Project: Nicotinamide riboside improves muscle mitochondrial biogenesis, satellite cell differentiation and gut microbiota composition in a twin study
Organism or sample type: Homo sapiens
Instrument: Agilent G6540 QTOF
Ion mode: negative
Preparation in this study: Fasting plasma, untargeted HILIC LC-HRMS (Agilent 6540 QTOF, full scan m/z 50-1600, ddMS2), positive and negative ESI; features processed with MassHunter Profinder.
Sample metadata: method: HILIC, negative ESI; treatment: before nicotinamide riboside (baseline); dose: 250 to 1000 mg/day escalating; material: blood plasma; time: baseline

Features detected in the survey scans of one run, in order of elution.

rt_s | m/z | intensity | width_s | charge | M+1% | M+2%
211 | 585.000 | 1.0e3 | 12 | - | - | -
211 | 320.996 | 9.1e2 | 13 | - | - | -
211 | 442.997 | 8.9e2 | 8 | - | - | -
211 | 572.996 | 1.2e3 | 35 | - | - | -
211 | 644.999 | 1.1e3 | 21 | - | - | -
211 | 554.995 | 1.0e3 | 4 | - | - | -
211 | 180.990 | 8.2e2 | 13 | - | - | -
211 | 641.008 | 8.2e2 | 6 | - | - | -
212 | 462.996 | 1.1e3 | 8 | - | - | -
212 | 840.996 | 9.8e2 | 5 | - | - | -
212 | 532.991 | 9.5e2 | 5 | - | - | -
212 | 751.007 | 9.1e2 | 27 | - | - | -
212 | 428.991 | 8.9e2 | 9 | - | - | -
213 | 456.995 | 1.2e3 | 15 | - | - | -
213 | 672.996 | 1.1e3 | 6 | - | - | -
213 | 480.999 | 1.0e3 | 10 | - | - | -
213 | 656.997 | 9.8e2 | 4 | - | - | -
213 | 492.998 | 9.5e2 | 24 | - | - | -
213 | 484.996 | 1.1e3 | 17 | - | - | -
213 | 637.000 | 9.5e2 | 18 | - | - | -
214 | 332.996 | 1.2e3 | 18 | - | - | -
214 | 230.988 | 1.1e3 | 20 | - | - | -
214 | 467.000 | 1.1e3 | 10 | - | - | -
214 | 454.996 | 1.1e3 | 45 | - | - | -
214 | 388.998 | 1.0e3 | 9 | - | - | -
214 | 681.001 | 9.8e2 | 15 | - | - | -
214 | 476.999 | 9.4e2 | 5 | - | - | -
214 | 274.995 | 8.4e2 | 4 | - | - | -
214 | 564.993 | 8.3e2 | 7 | - | - | -
214 | 346.995 | 1.2e3 | 17 | - | - | -
214 | 370.994 | 1.1e3 | 10 | - | - | -
214 | 678.999 | 1.1e3 | 18 | - | - | -
214 | 513.000 | 9.6e2 | 27 | - | - | -
214 | 304.991 | 9.2e2 | 10 | - | - | -
214 | 354.986 | 8.9e2 | 8 | - | - | -
214 | 496.992 | 8.8e2 | 8 | - | - | -
214 | 290.997 | 8.2e2 | 6 | - | - | -
215 | 448.998 | 1.3e3 | 3 | - | - | -
215 | 522.995 | 1.3e3 | 12 | - | - | -
215 | 418.993 | 1.0e3 | 12 | - | - | -
216 | 490.992 | 1.3e3 | 6 | - | - | -
216 | 453.000 | 1.2e3 | 18 | - | - | -
216 | 524.997 | 1.1e3 | 24 | - | - | -
216 | 542.997 | 1.1e3 | 13 | - | - | -
216 | 410.992 | 9.5e2 | 8 | - | - | -
216 | 725.003 | 9.1e2 | 32 | - | - | -
216 | 348.996 | 9.0e2 | 9 | - | - | -
216 | 640.999 | 8.4e2 | 10 | - | - | -
216 | 561.000 | 8.2e2 | 10 | - | - | -
216 | 344.985 | 1.1e3 | 9 | - | - | -
216 | 362.991 | 1.0e3 | 30 | - | - | -
216 | 709.002 | 9.7e2 | 22 | - | - | -
216 | 372.993 | 8.6e2 | 9 | - | - | -
216 | 574.999 | 8.4e2 | 19 | - | - | -
216 | 683.005 | 8.3e2 | 7 | - | - | -
217 | 404.999 | 1.3e3 | 15 | - | - | -
217 | 615.000 | 1.2e3 | 22 | - | - | -
217 | 502.992 | 1.0e3 | 7 | - | - | -
217 | 294.989 | 9.6e2 | 8 | - | - | -
218 | 460.995 | 1.1e3 | 31 | - | - | -
218 | 598.998 | 1.0e3 | 39 | - | - | -
218 | 394.988 | 1.0e3 | 10 | - | - | -
218 | 258.999 | 9.9e2 | 10 | - | - | -
218 | 448.994 | 9.5e2 | 6 | - | - | -
218 | 675.002 | 9.1e2 | 39 | - | - | -
218 | 663.002 | 9.5e2 | 13 | - | - | -
218 | 593.002 | 9.1e2 | 3 | - | - | -
218 | 686.998 | 8.7e2 | 7 | - | - | -
218 | 416.992 | 8.5e2 | 5 | - | - | -
218 | 639.004 | 8.5e2 | 14 | - | - | -
219 | 440.996 | 1.3e3 | 31 | - | - | -
219 | 342.990 | 1.1e3 | 9 | - | - | -
219 | 741.004 | 9.8e2 | 27 | - | - | -
219 | 444.986 | 9.6e2 | 5 | - | - | -
219 | 580.994 | 9.5e2 | 8 | - | - | -
219 | 352.986 | 8.7e2 | 6 | - | - | -
219 | 778.999 | 8.5e2 | 8 | - | - | -
219 | 682.993 | 8.4e2 | 6 | - | - | -
219 | 476.990 | 8.2e2 | 15 | - | - | -
219 | 657.002 | 9.2e2 | 10 | - | - | -
219 | 478.998 | 8.7e2 | 9 | - | - | -
219 | 651.010 | 8.5e2 | 7 | - | - | -
219 | 715.007 | 8.3e2 | 15 | - | - | -
220 | 590.995 | 1.2e3 | 44 | - | - | -
220 | 552.998 | 1.1e3 | 16 | - | - | -
220 | 616.999 | 1.1e3 | 35 | - | - | -
220 | 536.995 | 1.0e3 | 11 | - | - | -
220 | 480.998 | 1.0e3 | 9 | - | - | -
220 | 339.003 | 9.9e2 | 15 | - | - | -
220 | 649.005 | 9.8e2 | 10 | - | - | -
220 | 515.000 | 9.5e2 | 19 | - | - | -
220 | 735.009 | 9.4e2 | 4 | - | - | -
220 | 681.004 | 9.0e2 | 14 | - | - | -
220 | 186.919 | 8.8e2 | 17 | - | - | -
220 | 238.995 | 8.4e2 | 17 | - | - | -
221 | 450.994 | 1.3e3 | 35 | - | - | -
221 | 458.993 | 1.2e3 | 35 | - | - | -
221 | 426.990 | 1.1e3 | 23 | - | - | -
221 | 298.997 | 1.1e3 | 11 | - | - | -
221 | 518.994 | 1.1e3 | 7 | - | - | -
221 | 388.994 | 1.0e3 | 17 | - | - | -
221 | 520.999 | 1.0e3 | 27 | - | - | -
221 | 284.998 | 1.0e3 | 10 | - | - | -
221 | 340.997 | 1.0e3 | 17 | - | - | -
221 | 722.998 | 9.9e2 | 18 | - | - | -
221 | 456.999 | 9.6e2 | 9 | - | - | -
221 | 717.003 | 9.2e2 | 20 | - | - | -
221 | 633.006 | 9.0e2 | 7 | - | - | -
221 | 428.997 | 8.8e2 | 9 | - | - | -
221 | 673.000 | 1.2e3 | 10 | - | - | -
221 | 566.994 | 1.1e3 | 11 | - | - | -
221 | 410.998 | 1.0e3 | 5 | - | - | -
221 | 637.007 | 9.6e2 | 4 | - | - | -
221 | 392.989 | 9.3e2 | 16 | - | - | -
221 | 670.997 | 8.8e2 | 10 | - | - | -
221 | 684.994 | 8.2e2 | 6 | - | - | -
222 | 250.994 | 1.2e3 | 17 | - | - | -
222 | 252.991 | 9.8e2 | 19 | - | - | -
222 | 721.002 | 9.4e2 | 21 | - | - | -
222 | 510.999 | 9.1e2 | 4 | - | - | -
222 | 354.994 | 8.6e2 | 3 | - | - | -
222 | 666.997 | 1.2e3 | 9 | - | - | -
222 | 506.998 | 1.1e3 | 20 | - | - | -
222 | 648.998 | 1.0e3 | 22 | - | - | -
222 | 508.999 | 9.9e2 | 5 | - | - | -
222 | 523.002 | 9.5e2 | 8 | - | - | -
222 | 645.005 | 9.2e2 | 5 | - | - | -
222 | 589.001 | 8.5e2 | 12 | - | - | -
223 | 186.104 | 1.2e3 | 50 | - | - | -
223 | 466.996 | 1.2e3 | 9 | - | - | -
223 | 534.998 | 1.1e3 | 23 | - | - | -
223 | 631.000 | 9.2e2 | 12 | - | - | -
223 | 380.996 | 8.7e2 | 9 | - | - | -
223 | 290.995 | 8.2e2 | 11 | - | - | -
224 | 344.989 | 1.1e3 | 4 | - | - | -
224 | 316.994 | 9.4e2 | 24 | - | - | -
224 | 576.996 | 9.3e2 | 20 | - | - | -
224 | 384.992 | 1.2e3 | 10 | - | - | -
224 | 469.000 | 1.2e3 | 4 | - | - | -
224 | 500.997 | 1.0e3 | 16 | - | - | -
224 | 402.996 | 1.0e3 | 7 | - | - | -
224 | 373.000 | 1.0e3 | 12 | - | - | -
224 | 795.008 | 9.3e2 | 5 | - | - | -
224 | 514.994 | 9.3e2 | 11 | - | - | -
224 | 734.997 | 8.8e2 | 12 | - | - | -
224 | 691.002 | 8.8e2 | 56 | - | - | -
225 | 306.998 | 1.1e3 | 53 | - | - | -
225 | 418.996 | 1.2e3 | 9 | - | - | -
225 | 565.001 | 1.2e3 | 5 | - | - | -
225 | 516.993 | 1.1e3 | 26 | - | - | -
225 | 490.998 | 1.1e3 | 10 | - | - | -
225 | 292.988 | 1.1e3 | 28 | - | - | -
225 | 354.989 | 1.0e3 | 6 | - | - | -
225 | 342.994 | 9.6e2 | 5 | - | - | -
225 | 793.006 | 9.4e2 | 57 | - | - | -
225 | 424.986 | 9.1e2 | 4 | - | - | -
225 | 360.990 | 8.8e2 | 9 | - | - | -
225 | 727.000 | 8.2e2 | 42 | - | - | -
226 | 356.990 | 1.2e3 | 10 | - | - | -
226 | 322.990 | 1.0e3 | 6 | - | - | -
226 | 665.006 | 1.0e3 | 15 | - | - | -
227 | 502.994 | 1.1e3 | 19 | - | - | -
227 | 558.994 | 1.0e3 | 35 | - | - | -
227 | 717.009 | 8.9e2 | 7 | - | - | -
227 | 368.991 | 1.3e3 | 9 | - | - | -
227 | 682.997 | 9.8e2 | 6 | - | - | -
227 | 312.991 | 9.8e2 | 10 | - | - | -
227 | 366.993 | 9.5e2 | 14 | - | - | -
227 | 699.002 | 9.2e2 | 39 | 1 | 46 | -
227 | 282.996 | 9.1e2 | 6 | - | - | -
227 | 542.991 | 8.9e2 | 8 | - | - | -
227 | 618.992 | 8.3e2 | 5 | - | - | -
227 | 847.004 | 8.2e2 | 10 | - | - | -
227 | 560.990 | 8.2e2 | 6 | - | - | -
228 | 344.984 | 1.1e3 | 7 | - | - | -
228 | 646.996 | 1.1e3 | 15 | - | - | -
228 | 416.993 | 1.0e3 | 9 | - | - | -
228 | 585.001 | 9.8e2 | 15 | - | - | -
229 | 453.000 | 1.1e3 | 6 | - | - | -
229 | 338.997 | 1.0e3 | 19 | - | - | -
229 | 705.002 | 1.0e3 | 41 | - | - | -
229 | 485.000 | 9.8e2 | 8 | - | - | -
229 | 620.997 | 8.2e2 | 12 | - | - | -
229 | 510.993 | 1.1e3 | 13 | - | - | -
229 | 536.999 | 1.0e3 | 4 | - | - | -
229 | 769.001 | 9.6e2 | 45 | - | - | -
229 | 446.998 | 8.7e2 | 5 | - | - | -
230 | 544.995 | 9.9e2 | 33 | - | - | -
230 | 586.995 | 9.5e2 | 12 | - | - | -
230 | 460.998 | 8.8e2 | 16 | - | - | -
230 | 354.996 | 8.6e2 | 3 | - | - | -
230 | 823.008 | 8.4e2 | 66 | - | - | -
230 | 685.006 | 8.2e2 | 4 | - | - | -
230 | 433.000 | 1.2e3 | 9 | - | - | -
230 | 452.994 | 1.2e3 | 31 | - | - | -
230 | 332.997 | 1.1e3 | 18 | - | - | -
230 | 608.996 | 9.9e2 | 29 | - | - | -
230 | 180.991 | 9.6e2 | 6 | - | - | -
230 | 764.999 | 8.9e2 | 16 | - | - | -
230 | 330.996 | 8.6e2 | 8 | - | - | -
